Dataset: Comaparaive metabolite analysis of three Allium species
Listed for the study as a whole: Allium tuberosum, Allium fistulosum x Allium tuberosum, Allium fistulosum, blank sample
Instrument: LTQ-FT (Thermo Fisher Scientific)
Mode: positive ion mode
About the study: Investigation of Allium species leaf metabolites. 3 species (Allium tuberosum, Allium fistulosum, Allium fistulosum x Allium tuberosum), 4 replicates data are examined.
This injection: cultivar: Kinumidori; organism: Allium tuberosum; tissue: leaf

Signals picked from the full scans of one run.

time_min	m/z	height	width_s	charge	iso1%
34.40	610.069	3.0e4	81	-	-
34.43	316.089	2.2e4	53	-	-
34.46	266.087	2.2e4	40	-	-
34.46	1004.850	2.0e4	12	-	-
34.46	470.358	1.9e4	44	-	-
34.49	315.089	8.9e4	50	-	-
34.49	391.109	7.3e4	79	-	-
34.49	1338.478	5.8e4	15	-	-
34.49	1338.862	4.8e4	17	1	62
34.49	1339.194	4.7e4	17	1	49
34.49	1004.543	4.5e4	21	2	66
34.49	1013.807	4.3e4	17	2	75
34.49	1339.531	4.2e4	17	2	234
34.49	282.097	3.7e4	35	-	-
34.49	1004.599	3.5e4	12	-	-
34.49	814.225	3.2e4	12	-	-
34.49	811.847	3.0e4	19	-	-
34.49	265.090	2.7e4	48	-	-
34.49	378.028	2.5e4	35	-	-
34.49	1017.831	2.5e4	13	2	114
34.53	815.042	1.3e5	19	-	-
34.53	1338.372	1.1e5	15	3	256
34.53	814.241	8.7e4	19	-	-
34.53	815.241	8.7e4	15	-	-
34.53	1339.810	6.1e4	24	-	-
34.53	1014.059	6.1e4	10	-	-
34.53	1017.299	4.4e4	21	-	-
34.53	540.948	3.6e4	38	-	-
34.53	269.811	3.5e4	28	-	-
34.53	359.747	2.9e4	60	-	-
34.53	376.046	2.3e4	163	-	-
34.53	610.306	2.2e4	70	-	-
34.56	1017.772	5.9e4	15	2	98
34.56	283.100	5.7e4	43	-	-
34.56	539.617	3.9e4	49	-	-
34.56	811.442	3.8e4	30	-	-
34.56	142.098	2.8e4	19	-	-
34.56	534.044	2.7e4	22	-	-
34.56	224.063	2.3e4	58	-	-
34.56	1004.350	2.0e4	15	-	-
34.59	242.074	1.3e5	10	1	15
34.59	1340.764	8.9e4	17	-	-
34.59	1340.148	4.5e4	22	-	-
34.59	1018.523	3.6e4	17	-	-
34.59	1356.400	3.5e4	13	3	187
34.59	359.750	3.2e4	24	-	-
34.59	1341.099	2.9e4	17	-	-
34.59	359.746	2.8e4	28	-	-
34.59	308.001	2.5e4	79	-	-
34.59	389.120	2.5e4	17	-	-
34.62	810.902	9.7e4	52	-	-
34.62	1018.022	7.1e4	15	-	-
34.62	325.042	4.9e4	17	-	-
34.62	814.624	3.6e4	19	-	-
34.62	378.029	2.5e4	23	-	-
34.66	242.074	1.3e5	99	-	-
34.66	933.318	3.4e4	7	-	-
34.66	376.032	3.1e4	176	-	-
34.66	332.274	2.9e4	13	-	-
34.66	815.025	2.2e4	13	-	-
34.68	559.216	5.4e4	13	-	-
34.71	242.078	5.4e4	49	-	-
34.71	142.097	3.2e4	9	-	-
34.71	818.414	2.6e4	81	-	-
34.80	241.072	5.0e4	65	-	-
34.80	519.139	2.4e4	18	-	-
34.80	818.915	1.8e4	18	-	-
34.83	1018.024	3.0e4	7	-	-
34.83	810.341	2.1e4	17	-	-
34.86	810.434	6.3e4	242	-	-
34.86	610.295	3.7e4	36	-	-
34.86	315.083	2.5e4	29	-	-
34.86	613.164	1.9e4	15	-	-
34.89	608.072	1.1e5	211	-	-
34.89	610.275	5.7e4	25	-	-
34.91	228.196	1.4e5	13	1	16
34.91	264.091	1.2e5	10	-	-
34.91	378.040	3.4e4	42	-	-
34.91	961.795	3.2e4	12	-	-
34.91	810.872	3.2e4	35	-	-
34.91	142.097	2.9e4	12	-	-
34.91	318.093	2.4e4	13	-	-
34.91	382.029	2.1e4	31	-	-
34.91	244.071	1.8e4	32	-	-
34.94	465.127	4.2e4	33	-	-
34.94	369.147	2.9e4	15	-	-
34.94	610.069	2.3e4	24	-	-
34.94	332.275	2.3e4	19	-	-
34.97	558.920	3.3e4	59	-	-
34.97	811.383	1.9e4	37	-	-
34.99	333.283	9.6e4	13	-	-
34.99	811.906	3.0e4	10	-	-
34.99	1139.653	2.4e4	14	-	-
35.02	228.196	1.1e5	9	-	-
35.02	325.042	2.8e4	14	-	-
35.05	1103.704	3.0e4	90	-	-
35.08	559.215	5.4e4	12	-	-
35.08	1123.680	2.6e4	30	-	-
35.08	628.196	2.5e4	11	-	-
35.11	464.134	5.0e4	25	-	-
35.11	963.048	3.1e4	37	-	-
35.14	315.081	1.8e4	27	-	-
35.17	389.104	2.9e4	36	-	-
35.17	840.502	2.6e4	76	-	-
35.17	563.056	2.1e4	13	-	-
35.21	377.041	6.9e4	41	-	-
35.21	309.047	2.8e4	21	-	-
35.21	243.077	2.5e4	46	-	-
35.24	283.100	6.0e4	39	-	-
35.24	539.622	3.2e4	23	-	-
35.24	359.746	3.1e4	23	-	-
35.24	609.311	2.5e4	143	-	-
35.27	1214.879	9.6e4	19	-	-
35.27	1201.402	8.8e4	16	-	-
35.27	1201.862	4.9e4	16	2	90
35.27	972.680	4.7e4	14	-	-
35.27	969.513	4.4e4	19	-	-
35.27	961.922	4.2e4	17	-	-
35.27	376.033	3.1e4	38	-	-
35.27	554.176	3.0e4	69	-	-
35.27	1214.835	2.7e4	15	2	179
35.27	215.849	2.4e4	23	-	-
35.30	972.106	1.1e5	16	-	-
35.30	972.282	5.5e4	12	-	-
35.30	1202.194	4.2e4	14	-	-
35.30	972.882	4.0e4	12	-	-
35.30	969.712	3.6e4	16	-	-
35.30	961.521	3.2e4	21	-	-
35.30	142.098	2.8e4	26	-	-
35.34	464.130	7.9e4	47	-	-
35.34	1215.091	4.7e4	12	2	104
35.34	1201.609	4.4e4	14	2	132
35.34	969.312	4.2e4	16	-	-
35.34	983.291	3.7e4	8	-	-
35.34	962.121	3.1e4	14	-	-
35.34	463.122	2.7e4	43	-	-
35.34	1215.170	2.0e4	23	-	-
35.34	309.997	1.9e4	19	-	-
35.37	969.113	3.6e4	14	-	-
35.37	359.751	3.2e4	27	-	-
35.37	265.090	2.9e4	55	-	-
35.37	973.082	2.9e4	10	-	-
35.37	382.029	2.8e4	29	-	-
35.37	391.285	2.6e4	17	-	-
35.37	972.080	2.6e4	16	-	-
35.37	378.029	2.4e4	42	-	-
35.37	972.333	2.2e4	20	-	-
35.37	519.140	1.9e4	8	-	-
35.40	242.074	1.0e5	10	-	-
35.40	377.041	5.8e4	27	-	-
35.40	283.104	3.6e4	37	-	-
35.40	269.811	2.9e4	23	-	-
35.40	972.735	2.5e4	16	-	-
35.40	222.016	2.2e4	30	-	-
35.40	266.087	2.0e4	29	-	-
35.43	325.042	8.4e4	12	-	-
35.43	342.069	5.9e4	12	-	-
35.43	610.068	3.2e4	33	-	-
35.43	971.906	2.6e4	14	-	-
35.47	243.071	1.3e5	26	-	-
35.47	284.098	4.3e4	211	-	-
35.47	356.084	2.4e4	13	-	-
35.47	389.121	2.4e4	94	-	-
35.47	608.062	2.3e4	71	-	-
35.56	962.045	8.0e4	74	-	-
35.56	242.078	4.3e4	29	-	-
35.62	558.586	3.8e4	56	-	-
35.62	535.059	1.9e4	14	-	-
35.64	818.414	2.8e4	29	-	-
35.67	539.147	2.7e4	26	-	-
35.70	469.354	5.7e4	192	-	-
35.70	505.100	4.4e4	31	1	33
35.70	224.063	2.2e4	14	-	-
35.70	399.045	2.2e4	20	-	-
35.73	243.071	1.2e5	13	-	-
35.73	223.066	2.1e4	8	-	-
35.76	142.097	2.1e4	18	-	-
35.76	610.306	2.1e4	78	-	-
35.79	470.357	2.2e4	18	-	-
35.83	810.883	3.7e4	95	-	-
35.83	359.745	2.1e4	31	-	-
35.83	811.375	1.8e4	40	-	-
35.83	612.167	1.8e4	22	-	-
35.86	611.288	5.9e4	157	-	-
35.86	1056.340	3.2e4	27	-	-
35.89	382.029	2.4e4	45	-	-
35.89	812.420	2.3e4	26	-	-
35.89	779.542	1.9e4	38	-	-
35.92	540.613	5.5e4	15	-	-
35.92	309.047	2.6e4	24	-	-
35.92	409.031	2.5e4	47	-	-
35.92	810.342	2.2e4	37	-	-
35.95	810.902	9.3e4	50	-	-
35.98	1495.716	2.2e4	16	-	-
36.01	682.091	6.2e4	99	-	-
36.01	599.400	4.8e4	35	-	-
36.04	540.947	4.8e4	18	-	-
36.04	563.056	1.8e4	61	-	-
36.07	480.157	6.9e4	38	-	-
36.07	308.001	3.0e4	65	-	-
